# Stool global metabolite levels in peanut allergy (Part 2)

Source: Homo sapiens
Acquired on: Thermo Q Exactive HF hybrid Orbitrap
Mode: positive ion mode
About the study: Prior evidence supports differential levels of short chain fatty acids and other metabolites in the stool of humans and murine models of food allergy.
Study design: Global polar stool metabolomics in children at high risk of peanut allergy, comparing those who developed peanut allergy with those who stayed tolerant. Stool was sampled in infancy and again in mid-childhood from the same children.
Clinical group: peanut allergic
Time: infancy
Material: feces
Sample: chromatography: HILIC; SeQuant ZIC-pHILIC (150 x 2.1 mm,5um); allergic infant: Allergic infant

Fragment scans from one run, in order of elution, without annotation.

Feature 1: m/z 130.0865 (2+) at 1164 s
m/z	relative abundance
56.0504	0.040
70.0659	0.039
84.0815	1.000
130.0865	0.447

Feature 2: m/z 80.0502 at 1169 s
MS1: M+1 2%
m/z	relative abundance
53.0395	0.016
80.0502	1.000

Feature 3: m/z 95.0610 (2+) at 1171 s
m/z	relative abundance
67.0426	0.013
68.0503	0.198
95.0610	1.000

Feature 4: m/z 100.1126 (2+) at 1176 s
m/z	relative abundance
54.1275	0.041
55.0551	0.687
56.0504	0.503
57.0706	0.040
64.4168	0.043
67.1183	0.043
67.1247	0.039
69.8296	0.038
69.8424	0.046
72.7139	0.048
72.7425	0.039
72.7470	0.057
72.7516	0.049
72.7830	0.039
72.8341	0.048
72.8388	0.040
75.9140	0.040
75.9243	0.039
75.9417	0.045
75.9738	0.046
76.0174	0.040
79.2104	0.068
79.2154	0.045
79.2464	0.041
79.2513	0.059
79.2626	0.044
79.3097	0.038
79.3150	0.047
82.0658	0.089
83.0863	1.000
86.3601	0.043
86.5752	0.044
86.5807	0.049
90.6491	0.040
100.1127	0.405
116.0746	0.042

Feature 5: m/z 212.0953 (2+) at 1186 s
m/z	relative abundance
58.0661	0.050
59.0501	0.012
72.0816	0.041
88.0764	0.015
90.0920	0.032
123.0114	0.027
168.0693	0.006
212.0954	1.000

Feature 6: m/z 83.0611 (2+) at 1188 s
m/z	relative abundance
55.0552	0.054
56.0504	0.148
58.9343	0.015
69.4641	0.016
69.4955	0.014
69.4995	0.021
69.5103	0.014
69.5144	0.019
69.5294	0.019
70.6961	0.018
72.3251	0.015
72.3474	0.016
72.3888	0.016
72.4379	0.017
72.4424	0.014
72.4505	0.018
75.4213	0.018
75.4527	0.015
75.4575	0.016
75.5378	0.016
75.5541	0.020
78.7733	0.015
78.8210	0.016
78.8634	0.018
83.0611	1.000

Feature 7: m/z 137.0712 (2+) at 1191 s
m/z	relative abundance
54.1212	0.006
63.8606	0.005
65.0393	0.006
72.6377	0.008
72.6773	0.007
72.7285	0.007
75.8573	0.007
75.8635	0.009
77.9334	0.007
77.9383	0.008
79.1115	0.006
79.1294	0.007
79.1561	0.007
79.1933	0.009
79.2494	0.007
82.5797	0.006
82.6505	0.008
82.7536	0.007
82.7904	0.005
86.5111	0.010
86.5521	0.006
92.0499	0.027
94.0658	0.173
95.0358	0.006
96.0448	0.022
110.0604	0.045
110.4233	0.006
115.9192	0.007
121.5200	0.006
137.0711	1.000
154.1766	0.007
159.0558	0.007

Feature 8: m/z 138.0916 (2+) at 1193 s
m/z	relative abundance
54.1254	0.053
64.4144	0.043
66.9632	0.037
69.7371	0.040
72.6981	0.040
72.7277	0.037
72.7328	0.059
72.7381	0.042
72.8887	0.039
73.8785	0.041
75.8117	0.046
75.9547	0.040
76.0715	0.063
77.9417	0.059
79.1339	0.044
79.1431	0.041
79.1850	0.060
79.1908	0.047
79.2020	0.041
79.2166	0.041
79.3918	0.039
79.6269	0.039
82.7443	0.038
82.7507	0.042
82.7636	0.038
84.5044	0.040
86.8121	0.044
90.6833	0.038
91.0551	0.059
95.0687	0.057
103.0548	0.074
114.9924	0.039
121.0652	1.000
132.2793	0.050
154.2582	0.039
154.2893	0.042

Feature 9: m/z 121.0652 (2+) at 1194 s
m/z	relative abundance
53.0395	0.053
53.1594	0.010
58.9334	0.013
69.7404	0.013
72.6506	0.010
72.6560	0.010
72.6724	0.015
72.8179	0.011
72.9055	0.011
75.7935	0.011
75.7978	0.021
75.8216	0.016
77.0393	0.049
79.0993	0.014
79.1242	0.021
79.1543	0.013
79.1897	0.011
79.2032	0.013
79.2263	0.013
79.4250	0.011
82.7069	0.018
85.3837	0.010
86.4757	0.012
86.5043	0.012
86.6640	0.016
90.6802	0.011
91.0549	0.242
93.0705	0.358
95.0498	0.174
99.6777	0.010
100.3218	0.012
102.0471	0.010
103.0547	0.401
105.0453	0.138
107.8727	0.014
121.0651	1.000

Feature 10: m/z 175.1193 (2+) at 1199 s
m/z	relative abundance
60.0565	0.352
70.0660	0.822
72.0817	0.023
72.7628	0.020
112.0875	0.020
116.0711	0.300
130.0978	0.109
154.2776	0.017
157.1093	0.017
158.0928	0.144
159.0671	0.018
175.1192	1.000

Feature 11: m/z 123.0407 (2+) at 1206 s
m/z	relative abundance
58.9377	0.077
62.2801	0.075
64.4165	0.121
67.9598	0.083
69.9429	0.078
72.8899	0.101
77.7622	0.088
79.2049	0.113
79.3714	0.082
80.0506	0.151
82.0147	0.092
82.6295	0.084
82.6736	0.087
86.6488	0.113
86.7582	0.088
96.2260	0.085
96.3381	0.078
99.8612	0.090
100.0251	1.000
107.8850	0.111
118.0356	0.307
132.1424	0.125

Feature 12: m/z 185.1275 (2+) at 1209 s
m/z	relative abundance
64.0509	0.339
72.7740	0.015
75.0764	0.713
75.8026	0.015
77.0922	0.021
79.1621	0.015
79.2162	0.022
79.2366	0.016
79.2412	0.017
86.6062	0.014
90.6794	0.019
122.0848	0.263
138.1052	0.101
159.0587	0.015
167.1038	0.120
167.1172	0.017
185.1275	1.000

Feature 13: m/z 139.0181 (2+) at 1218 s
m/z	relative abundance
50.9478	0.103
54.1273	0.112
54.3508	0.102
56.9658	1.000
58.9346	0.171
61.9721	0.100
75.8332	0.128
75.9264	0.121
75.9779	0.167
76.0685	0.108
76.0740	0.127
77.9429	0.165
79.3161	0.147
79.5419	0.149
82.8794	0.122
86.7901	0.124
121.7850	0.124
133.2397	0.134
154.3666	0.112

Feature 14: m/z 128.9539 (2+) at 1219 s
m/z	relative abundance
58.9367	0.023
62.9826	0.179
64.4100	0.020
64.4147	0.035
64.4876	0.024
66.9936	0.018
69.8291	0.021
69.9350	0.019
72.6905	0.026
72.7083	0.021
72.7313	0.028
72.7420	0.021
72.7711	0.019
72.8849	0.022
75.8366	0.021
75.8993	0.019
75.9035	0.020
75.9918	0.020
75.9971	0.022
77.7518	0.022
77.9439	0.026
79.1921	0.025
79.2248	0.021
79.2803	0.029
79.3234	0.025
79.3374	0.023
79.3538	0.018
79.3616	0.027
79.4288	0.018
81.3110	0.019
107.8806	0.025
116.2558	0.023
128.9537	1.000
146.0799	0.021

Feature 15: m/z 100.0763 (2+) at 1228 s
m/z	relative abundance
55.0551	0.394
56.0504	0.111
82.0658	0.043
83.0863	0.669
100.0763	1.000

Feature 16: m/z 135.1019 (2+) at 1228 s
m/z	relative abundance
54.1265	0.088
58.9367	0.076
69.3898	0.095
69.5959	0.106
73.0656	1.000
78.8942	0.143
78.9863	0.131
85.5714	0.086
104.3361	0.096
107.8785	0.116
121.6718	0.108
153.6801	0.171

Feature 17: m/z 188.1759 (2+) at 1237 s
m/z	relative abundance
54.1269	0.015
58.0660	0.078
58.9366	0.012
69.4207	0.009
69.4710	0.009
72.0451	0.020
72.0816	0.349
72.3446	0.009
78.1676	0.009
78.5180	0.009
78.6461	0.010
78.7228	0.010
78.7350	0.009
78.7561	0.009
82.2058	0.010
84.0814	0.099
86.0511	0.010
86.0573	0.010
86.0976	0.020
86.1479	0.009
99.8602	0.009
100.0761	0.148
104.1188	0.012
112.1127	0.036
114.0917	0.123
117.1026	0.068
121.7841	0.017
131.1183	0.037
131.6373	0.010
131.6517	0.009
140.4029	0.009
153.5441	0.014
171.1494	0.398
181.4026	0.011
184.4844	0.009
188.1759	1.000

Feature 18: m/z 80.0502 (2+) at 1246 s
m/z	relative abundance
53.0395	0.016
80.0503	1.000

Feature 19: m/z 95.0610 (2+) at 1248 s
m/z	relative abundance
67.0426	0.013
68.0503	0.185
86.3645	0.006
95.0610	1.000

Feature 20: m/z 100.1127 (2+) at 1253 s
m/z	relative abundance
55.0552	0.617
56.0504	0.385
57.7148	0.029
58.9394	0.044
60.6516	0.034
64.4203	0.032
67.0113	0.036
67.0258	0.039
69.7580	0.038
72.6234	0.034
72.6425	0.044
72.6935	0.051
72.7104	0.042
73.7258	0.034
75.7181	0.037
75.7644	0.039
75.8028	0.030
75.8363	0.037
75.8415	0.043
77.9472	0.043
79.0920	0.034
79.1495	0.042
79.1545	0.053
79.1740	0.034
79.1844	0.030
79.2357	0.029
82.0659	0.052
82.7109	0.043
83.0862	1.000
86.3588	0.031
86.3839	0.031
86.4284	0.031
86.5121	0.051
96.2300	0.038
100.1125	0.403
107.8867	0.036

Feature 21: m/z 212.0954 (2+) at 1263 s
m/z	relative abundance
58.0661	0.052
59.0501	0.006
72.0816	0.043
88.0765	0.015
90.0919	0.029
123.0116	0.031
168.0685	0.010
212.0955	1.000

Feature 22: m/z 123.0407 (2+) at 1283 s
m/z	relative abundance
55.1343	0.081
58.9390	0.079
59.2719	0.080
62.9474	0.080
69.6691	0.093
69.6818	0.079
69.7098	0.103
69.7814	0.092
70.6990	0.080
72.6000	0.123
75.7197	0.101
75.7240	0.100
75.7704	0.098
77.7518	0.085
77.9446	0.120
80.0504	0.127
82.0145	0.328
82.7188	0.098
94.6434	0.089
96.2321	0.092
100.0249	1.000
107.8860	0.158
118.0354	0.448
132.1604	0.081

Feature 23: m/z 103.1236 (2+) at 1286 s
m/z	relative abundance
69.0708	0.070
72.6220	0.023
72.6259	0.021
72.6405	0.022
75.7494	0.024
75.7651	0.026
79.0741	0.023
79.0787	0.023
79.0955	0.022
79.1709	0.020
86.0971	1.000
86.3993	0.020
86.5125	0.022
107.8852	0.027

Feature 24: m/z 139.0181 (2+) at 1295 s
m/z	relative abundance
54.1254	0.235
56.9658	1.000
58.9351	0.197
66.4747	0.163
69.1504	0.139
74.7615	0.164
75.1604	0.327
75.1655	0.160
77.9412	0.166
78.4097	0.158
78.4191	0.201
78.4326	0.173
78.4610	0.203
78.4662	0.305
80.3106	0.135
81.9897	0.273
81.9951	0.165
85.7356	0.166
85.7558	0.216
85.7618	0.323
85.8129	0.177
89.7940	0.251
89.9223	0.157
94.1171	0.173
94.1237	0.159
96.2204	0.155
98.7080	0.144
98.7679	0.221
103.7722	0.172
107.8753	0.215
109.0892	0.137
109.2768	0.139
132.3619	0.161
147.4951	0.151
154.3951	0.152

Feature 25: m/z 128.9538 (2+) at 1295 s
m/z	relative abundance
51.9648	0.014
58.9377	0.017
61.0512	0.013
62.9826	0.212
64.4156	0.019
64.4995	0.015
65.1798	0.015
70.6985	0.020
71.3100	0.014
71.6412	0.016
74.7439	0.020
74.9866	0.018
78.0231	0.016
78.0669	0.021
78.2055	0.015
78.2868	0.016
78.3483	0.017
78.3548	0.015
78.3695	0.014
81.5010	0.021
81.5278	0.021
81.5921	0.026
85.2741	0.020
85.3025	0.020
86.3649	0.020
107.8802	0.022
128.9538	1.000
131.8855	0.015

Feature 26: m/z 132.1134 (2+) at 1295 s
m/z	relative abundance
55.0552	0.132
60.0565	0.188
73.0657	0.251
77.9433	0.031
78.6595	0.025
78.7171	0.019
78.7790	0.024
78.8085	0.023
82.1222	0.021
82.2580	0.023
86.0970	0.313
86.1293	0.020
86.3639	0.041
89.9926	0.022
90.0921	0.161
90.1598	0.024
107.8814	0.030
115.4548	0.019
121.7894	0.026
132.1134	1.000
153.2065	0.030

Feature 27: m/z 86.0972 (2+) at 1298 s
m/z	relative abundance
58.9352	0.008
66.8408	0.009
66.8617	0.011
66.9113	0.008
69.0708	0.070
69.6180	0.010
69.6328	0.010
69.6366	0.011
69.6854	0.008
70.6956	0.008
72.5475	0.010
72.5676	0.013
72.5763	0.011
75.6664	0.013
75.6874	0.010
77.9419	0.012
79.0131	0.012
79.1026	0.011
82.5382	0.010
86.0972	1.000
96.2250	0.012

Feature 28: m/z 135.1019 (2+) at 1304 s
m/z	relative abundance
50.2753	0.124
58.9365	0.117
63.8943	0.130
73.0656	1.000
75.0714	0.149
75.0965	0.150
78.3440	0.150
78.3704	0.223
78.4649	0.126
81.8458	0.132
81.8587	0.150
81.8635	0.161
85.6258	0.134
85.6561	0.162
85.6866	0.208
89.0602	0.178
89.6480	0.151
89.8015	0.128
89.8703	0.141
107.8798	0.185
109.5321	0.121
136.8256	0.132

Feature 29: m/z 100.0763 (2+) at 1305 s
m/z	relative abundance
54.1263	0.007
55.0553	0.053
56.0504	0.101
58.0094	0.007
58.9363	0.011
64.1099	0.007
64.4172	0.008
66.6362	0.007
66.6711	0.007
66.7753	0.008
69.3599	0.008
69.4062	0.007
69.4402	0.009
72.2788	0.012
72.3031	0.010
72.3644	0.010
72.3763	0.009
72.3816	0.008
75.3858	0.012
75.4771	0.008
75.4956	0.010
77.9423	0.010
78.6979	0.009
78.7250	0.010
78.7314	0.007
78.7710	0.008
78.7950	0.012
82.0659	0.031
83.0864	0.084
86.0952	0.012
86.1229	0.010
90.1763	0.008
96.2290	0.010
100.0763	1.000
106.6301	0.008

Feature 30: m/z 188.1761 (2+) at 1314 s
m/z	relative abundance
58.0661	0.057
69.5424	0.015
69.5468	0.017
69.5526	0.016
69.5604	0.013
72.0816	0.655
72.4827	0.019
75.5887	0.013
75.6012	0.019
75.7132	0.015
77.9409	0.014
78.9120	0.020
78.9203	0.023
78.9251	0.017
82.4539	0.014
84.0816	0.058
86.0967	0.015
86.2459	0.016
86.2613	0.017
96.2224	0.017
100.0762	0.427
104.3701	0.015
107.8752	0.017
109.7725	0.013
109.7804	0.013
112.1127	0.016
114.0920	0.072
117.1027	0.113
121.7809	0.013
131.1187	0.016
131.6883	0.015
153.5982	0.019
153.6114	0.017
171.1493	0.425
188.1759	1.000

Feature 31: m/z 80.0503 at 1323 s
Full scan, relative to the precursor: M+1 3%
m/z	relative abundance
53.0394	0.016
80.0503	1.000

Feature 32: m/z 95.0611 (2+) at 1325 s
m/z	relative abundance
58.9328	0.006
66.8644	0.005
67.0320	0.005
67.0422	0.008
67.0548	0.006
68.0503	0.209
75.7067	0.007
75.7229	0.005
79.3471	0.005
90.6261	0.007
90.9924	0.006
95.0610	1.000
110.8028	0.006

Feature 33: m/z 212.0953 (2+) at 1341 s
m/z	relative abundance
58.0660	0.044
59.0501	0.010
72.0816	0.033
88.0763	0.013
90.0918	0.029
123.0109	0.026
168.0694	0.013
212.0953	1.000

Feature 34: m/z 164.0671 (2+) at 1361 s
m/z	relative abundance
54.1265	0.024
69.7167	0.022
72.6374	0.020
72.6837	0.033
75.8104	0.021
75.8154	0.022
77.9388	0.021
79.1429	0.030
79.1779	0.031
82.0145	0.243
82.6851	0.020
82.7002	0.021
86.3633	0.022
96.2247	0.033
100.0249	1.000
107.8760	0.022
118.0353	0.338
123.0410	0.115
132.1575	0.022
141.0507	0.026
154.1297	0.024

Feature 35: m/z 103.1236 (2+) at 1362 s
m/z	relative abundance
69.0706	0.081
86.0971	1.000

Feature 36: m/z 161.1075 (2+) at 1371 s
m/z	relative abundance
115.0547	0.031
117.0701	0.069
143.0730	0.058
144.0809	1.000

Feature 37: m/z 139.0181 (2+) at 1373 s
m/z	relative abundance
56.9657	1.000
58.9301	0.125
60.7327	0.114
62.9402	0.111
63.8430	0.087
63.9440	0.099
72.0771	0.117
75.1676	0.119
75.1720	0.149
75.1829	0.122
75.2165	0.116
78.4377	0.121
78.4809	0.149
78.5840	0.124
82.0018	0.191
82.0078	0.142
85.7661	0.145
85.7717	0.176
89.7607	0.122
89.8071	0.120
89.8135	0.119
94.1098	0.104
95.0608	0.106
98.7916	0.145
98.8779	0.118
103.7844	0.140
107.8727	0.167
132.3933	0.128
154.4182	0.132

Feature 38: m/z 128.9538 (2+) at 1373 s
m/z	relative abundance
53.2982	0.019
54.1214	0.020
58.9313	0.019
62.9826	0.214
64.4076	0.017
69.4977	0.017
69.5085	0.016
69.5375	0.021
70.6890	0.017
75.5220	0.022
75.5411	0.018
75.5590	0.019
75.5686	0.028
75.5813	0.017
77.9360	0.019
78.8054	0.021
78.8253	0.017
78.8424	0.021
78.8475	0.024
78.8818	0.019
82.3475	0.017
82.4031	0.018
82.5171	0.019
82.5264	0.017
86.1758	0.024
86.2143	0.021
86.2267	0.019
86.2838	0.019
86.3525	0.021
96.2153	0.018
107.8696	0.020
109.1949	0.016
112.8686	0.020
128.9538	1.000
131.6958	0.020
138.5488	0.028

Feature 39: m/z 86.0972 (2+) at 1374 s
m/z	relative abundance
58.0659	0.006
64.2343	0.006
66.8252	0.009
66.8294	0.008
69.0707	0.052
69.5806	0.006
69.5848	0.006
69.6768	0.006
69.7307	0.008
72.5098	0.007
72.5330	0.006
72.5373	0.006
75.6280	0.005
75.6526	0.006
75.7250	0.006
77.9390	0.008
78.9517	0.008
79.0550	0.005
82.5221	0.006
82.6875	0.005
86.0971	1.000
94.6985	0.006

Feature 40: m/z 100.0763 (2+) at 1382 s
m/z	relative abundance
52.5696	0.007
55.0551	0.017
56.0504	0.110
58.9341	0.008
64.4133	0.009
69.1529	0.007
69.7968	0.007
72.0811	0.011
75.1189	0.009
75.2161	0.008
78.4042	0.009
78.4152	0.009
78.4745	0.010
78.5005	0.008
78.5189	0.009
78.5239	0.010
78.5505	0.009
78.5989	0.007
81.9388	0.009
82.0021	0.010
82.0112	0.010
82.0434	0.008
82.0496	0.008
82.0657	0.041
83.0861	0.036
85.7053	0.009
85.7729	0.010
85.7827	0.008
85.8173	0.007
85.8241	0.009
85.8539	0.012
89.7828	0.008
94.0419	0.009
94.1451	0.010
100.0762	1.000
